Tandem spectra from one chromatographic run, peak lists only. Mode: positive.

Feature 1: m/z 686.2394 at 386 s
221.1085, 16; 248.0941, 19; 301.0156, 78; 302.0232, 27; 303.0301, 10; 329.0104, 100; 344.0236, 17; 346.0373, 65; 378.0650, 12; 426.0647, 33

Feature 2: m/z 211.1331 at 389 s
70.0656, 11; 71.0497, 17; 86.0965, 10; 95.0862, 10; 111.0443, 17; 123.0807, 100; 125.0960, 18; 151.1115, 20; 153.0910, 80; 211.1315, 88

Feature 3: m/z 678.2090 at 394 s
138.0525, 8; 326.9932, 10; 348.1891, 9; 360.1545, 7; 370.0350, 100; 374.1678, 6; 376.1835, 11; 538.1113, 7; 635.1663, 28; 678.2094, 15

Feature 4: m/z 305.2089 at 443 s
219.7568, 12; 219.7814, 10; 305.2082, 100

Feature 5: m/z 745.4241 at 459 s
100.0765, 6; 101.0795, 5; 219.7855, 7; 544.2996, 5; 545.3018, 10; 546.3057, 15; 590.3167, 7; 591.3227, 11; 727.4086, 16; 745.4235, 100

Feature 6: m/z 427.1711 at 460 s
57.0707, 13; 58.0741, 4; 69.0342, 5; 74.0971, 100; 75.1004, 28; 165.0543, 5; 166.0584, 5; 215.0107, 5; 216.0150, 3; 354.0822, 7

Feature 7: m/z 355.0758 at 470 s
69.0341, 89; 165.0548, 100; 217.0076, 68; 287.0493, 66; 355.0743, 15

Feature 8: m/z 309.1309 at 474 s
52.0338, 6; 59.0498, 9; 77.9476, 5; 90.9773, 12; 202.0775, 6; 303.3319, 16; 309.1307, 100

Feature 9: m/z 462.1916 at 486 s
57.0706, 10; 74.0971, 100; 107.0497, 21; 255.0654, 92; 389.0441, 3; 389.1024, 80

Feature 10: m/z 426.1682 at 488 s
57.0707, 7; 74.0971, 100; 215.0098, 3; 220.1552, 3; 255.0081, 4; 255.0417, 51; 320.0456, 2; 335.0692, 8; 353.0785, 14

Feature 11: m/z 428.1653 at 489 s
57.0706, 13; 59.9812, 5; 74.0970, 100; 78.0223, 5; 117.1046, 5; 257.0381, 48; 337.0663, 10; 355.0756, 19

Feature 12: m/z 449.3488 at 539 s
57.0706, 11; 74.0970, 100; 75.0942, 3; 75.1004, 15; 205.1724, 3; 294.1892, 4; 302.1886, 3; 303.1889, 8; 376.2592, 20; 377.2626, 98

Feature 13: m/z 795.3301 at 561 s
294.1412, 7; 391.1952, 14; 413.1777, 5; 460.2172, 7; 474.2001, 10; 541.2397, 6; 584.2844, 15; 630.2887, 13; 727.3422, 100; 749.3296, 7

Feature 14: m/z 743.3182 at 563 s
79.9017, 32; 294.1412, 39; 303.3182, 76; 405.2117, 66; 406.2136, 60; 476.2009, 57; 585.2875, 59; 586.2880, 95; 632.2916, 100; 646.2654, 46

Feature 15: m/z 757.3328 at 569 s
67.9895, 3; 127.0459, 3; 278.8446, 3; 421.1855, 11; 490.2040, 6; 600.2650, 5; 646.2650, 12; 757.3328, 100

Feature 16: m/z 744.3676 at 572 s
303.3391, 10; 405.2116, 5; 406.2114, 8; 407.2156, 6; 585.2892, 5; 586.2896, 7; 587.2943, 12; 632.2960, 10; 633.2974, 11; 744.3678, 100

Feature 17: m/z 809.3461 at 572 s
294.1436, 8; 303.3194, 8; 405.2109, 16; 427.1951, 7; 474.2039, 10; 496.2117, 6; 584.2830, 18; 630.2935, 15; 741.3592, 100; 763.3422, 6

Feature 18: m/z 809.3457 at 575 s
221.2226, 6; 294.1429, 5; 405.2091, 11; 406.2137, 7; 428.1955, 4; 585.2855, 11; 631.2967, 12; 741.3536, 5; 742.3622, 100; 764.3394, 6

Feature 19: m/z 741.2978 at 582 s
220.0993, 49; 294.1423, 20; 299.0173, 57; 324.9973, 20; 343.0070, 100; 361.0191, 16; 405.2105, 15; 474.2009, 22; 584.2829, 22; 630.2896, 29

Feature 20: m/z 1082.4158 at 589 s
201.0736, 7; 325.1256, 14; 326.1296, 7; 505.2408, 10; 506.2439, 8; 600.3228, 9; 618.3336, 11; 847.4456, 20; 848.4485, 100; 850.4544, 11

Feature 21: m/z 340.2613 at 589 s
57.0706, 10; 74.0971, 100; 98.9847, 41; 155.0469, 4; 211.1095, 2

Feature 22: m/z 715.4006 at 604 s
88.1141, 4; 303.3374, 7; 320.8282, 5; 461.2804, 6; 697.3865, 5; 702.5536, 4; 708.1702, 5; 715.3996, 100

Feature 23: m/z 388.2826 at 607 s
73.8841, 30; 74.0970, 100; 243.8456, 31; 303.3052, 32; 303.3383, 72

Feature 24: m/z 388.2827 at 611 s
74.0968, 3; 146.8631, 3; 184.8891, 14; 218.1060, 12; 303.3300, 5; 388.2835, 100

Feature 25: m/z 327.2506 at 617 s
77.0060, 13; 82.9067, 2; 89.0602, 5; 90.9772, 5; 95.0163, 39; 118.0322, 3; 303.3195, 9; 327.2505, 100

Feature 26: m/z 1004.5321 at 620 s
174.0501, 15; 209.0423, 12; 213.0378, 13; 214.0450, 13; 397.2350, 24; 409.2351, 29; 429.2616, 21; 453.2254, 11; 636.3118, 20; 936.5449, 100

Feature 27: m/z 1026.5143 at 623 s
172.0343, 7; 174.0504, 16; 202.0453, 15; 213.0366, 10; 214.0452, 14; 397.2351, 100; 419.2162, 20; 429.2615, 35; 451.2439, 12; 636.3107, 25

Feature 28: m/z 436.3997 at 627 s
57.0707, 10; 58.0740, 2; 74.0971, 100; 75.1004, 19; 303.3275, 3

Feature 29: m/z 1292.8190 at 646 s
136.0873, 5; 575.3873, 4; 646.4219, 3; 705.4587, 3; 1084.7496, 10; 1112.7432, 23; 1134.7227, 37; 1196.8356, 4; 1206.8181, 7; 1224.8313, 100

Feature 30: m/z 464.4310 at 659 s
57.0706, 6; 71.9410, 5; 74.0971, 100; 75.1005, 21; 116.9046, 4; 303.3293, 11

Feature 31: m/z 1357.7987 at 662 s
447.2717, 11; 448.2751, 6; 465.2827, 9; 466.2862, 5; 487.3026, 4; 567.3649, 4; 661.3917, 40; 662.3954, 41; 679.4028, 99; 680.4059, 100

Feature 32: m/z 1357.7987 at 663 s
447.2715, 8; 448.2766, 9; 465.2814, 7; 466.2876, 6; 661.3923, 26; 662.3958, 39; 663.3985, 22; 679.4031, 66; 680.4062, 100; 681.4091, 67

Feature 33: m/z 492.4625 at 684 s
57.0706, 11; 74.0971, 100; 75.1003, 18; 82.9732, 5; 202.1139, 5; 217.7627, 10; 235.7573, 6; 303.3430, 6

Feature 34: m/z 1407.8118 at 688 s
479.2980, 3; 697.3902, 10; 698.3929, 11; 715.3998, 100; 716.4030, 98

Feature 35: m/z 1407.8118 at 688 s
479.2992, 2; 480.3012, 2; 697.3896, 7; 698.3934, 11; 699.3965, 6; 715.4003, 62; 716.4034, 100; 717.4064, 60

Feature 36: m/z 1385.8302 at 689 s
461.2871, 10; 479.2976, 8; 501.3182, 4; 581.3806, 4; 599.3918, 3; 657.3969, 3; 675.4073, 42; 693.4176, 100

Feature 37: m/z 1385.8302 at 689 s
461.2872, 13; 462.2903, 6; 479.2977, 10; 480.3009, 5; 501.3185, 5; 581.3803, 4; 675.4077, 40; 676.4108, 39; 693.4179, 100; 694.4208, 98

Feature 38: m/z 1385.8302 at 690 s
461.2873, 10; 462.2906, 9; 479.2978, 8; 480.3015, 7; 675.4081, 24; 676.4113, 38; 677.4138, 24; 693.4186, 64; 694.4217, 100; 695.4245, 64

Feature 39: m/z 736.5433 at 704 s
57.0706, 13; 74.0971, 100; 383.1410, 5; 439.2030, 6; 495.2668, 11; 551.3292, 5; 607.3900, 4

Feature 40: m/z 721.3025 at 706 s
216.9753, 16; 295.0444, 24; 296.0497, 25; 575.2433, 31; 576.2498, 25; 629.2554, 43; 661.2806, 51; 662.2841, 29; 689.2724, 37; 721.3021, 100

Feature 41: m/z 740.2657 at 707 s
90.9772, 30; 129.9879, 44; 226.9515, 31; 265.9622, 39; 318.0347, 100; 440.1059, 34; 468.1023, 64; 568.1553, 74; 628.2473, 23; 710.2510, 36

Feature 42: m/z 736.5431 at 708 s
57.0706, 13; 74.0970, 100; 75.1004, 17; 303.3367, 3; 440.2086, 5; 441.2073, 3; 496.2675, 5; 497.2711, 4; 553.3328, 4; 609.3987, 4

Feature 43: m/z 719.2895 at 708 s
295.0454, 19; 296.0524, 31; 417.1181, 17; 446.1202, 18; 573.2321, 42; 574.2411, 100; 633.2523, 12; 659.2664, 41; 660.2781, 76; 719.2875, 41

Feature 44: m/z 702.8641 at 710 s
90.9772, 77; 158.9643, 69; 226.9517, 100; 294.9367, 3; 303.3394, 3; 362.9269, 6

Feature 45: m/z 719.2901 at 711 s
295.0456, 46; 296.0521, 33; 418.1246, 17; 574.2379, 71; 575.2448, 100; 628.2505, 64; 634.2586, 16; 660.2762, 89; 661.2814, 85; 688.2729, 63

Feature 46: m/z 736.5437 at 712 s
57.0706, 13; 74.0971, 100; 75.1002, 11; 217.9811, 2; 383.1394, 3; 440.2077, 4; 495.2677, 3; 496.2681, 8; 552.3332, 4; 608.3915, 3

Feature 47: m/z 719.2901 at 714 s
295.0446, 20; 296.0526, 33; 417.1176, 14; 446.1197, 12; 573.2313, 42; 574.2413, 100; 633.2532, 11; 659.2662, 43; 660.2780, 73; 719.2872, 49

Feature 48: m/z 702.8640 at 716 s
90.9772, 70; 158.9641, 59; 217.0078, 5; 226.9516, 100; 294.9385, 3; 362.9258, 5

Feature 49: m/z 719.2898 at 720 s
295.0445, 18; 296.0522, 30; 417.1176, 14; 446.1191, 16; 573.2308, 42; 574.2413, 100; 633.2495, 14; 659.2663, 47; 660.2780, 82; 719.2864, 52

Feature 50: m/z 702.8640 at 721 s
90.9772, 66; 158.9642, 56; 226.9515, 100; 294.9391, 3; 303.3304, 2; 362.9272, 5

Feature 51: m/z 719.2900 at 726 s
295.0453, 18; 296.0526, 30; 417.1165, 14; 446.1216, 16; 573.2319, 43; 574.2408, 100; 633.2538, 13; 659.2673, 46; 660.2770, 73; 719.2873, 39

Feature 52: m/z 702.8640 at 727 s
90.9771, 72; 158.9642, 63; 218.1921, 3; 226.9516, 100; 294.9402, 2; 362.9259, 5

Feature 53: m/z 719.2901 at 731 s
295.0450, 19; 296.0524, 31; 417.1186, 12; 418.1233, 14; 446.1196, 17; 573.2324, 45; 574.2409, 100; 659.2663, 54; 660.2791, 74; 719.2887, 47

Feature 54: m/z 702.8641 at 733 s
90.9772, 66; 158.9643, 56; 226.9517, 100; 294.9388, 3; 303.3221, 3; 362.9257, 5

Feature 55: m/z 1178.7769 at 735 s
90.9771, 21; 158.9642, 35; 226.9517, 100; 294.9392, 7; 362.9261, 28; 430.9139, 30; 498.9013, 8; 566.8919, 3

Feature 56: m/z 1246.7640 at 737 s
90.9772, 19; 158.9643, 29; 226.9516, 100; 294.9393, 7; 362.9266, 25; 430.9141, 31; 498.9004, 10; 566.8894, 5; 634.8824, 3; 768.5380, 2

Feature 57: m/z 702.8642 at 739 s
90.9772, 69; 158.9642, 61; 226.9516, 100; 294.9398, 2; 362.9264, 5

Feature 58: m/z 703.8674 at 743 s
57.0706, 6; 90.9772, 93; 91.9802, 7; 158.9641, 62; 159.9682, 17; 159.9980, 16; 221.8283, 5; 226.9516, 100; 227.9546, 49

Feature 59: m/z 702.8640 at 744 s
90.9772, 68; 158.9642, 56; 226.9516, 100; 294.9378, 2; 362.9256, 5

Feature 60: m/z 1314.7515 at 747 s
90.9771, 16; 158.9642, 28; 226.9515, 100; 226.9717, 2; 294.9387, 5; 362.9256, 30; 430.9140, 31; 498.9026, 12; 566.8927, 9; 634.8761, 3

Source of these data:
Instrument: Q Exactive HF
Preparation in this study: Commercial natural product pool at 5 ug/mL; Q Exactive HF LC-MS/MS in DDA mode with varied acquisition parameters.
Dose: 5 ug/mL
Material: commercial natural products pool
Method: DDA, monoisotopic selection off
Data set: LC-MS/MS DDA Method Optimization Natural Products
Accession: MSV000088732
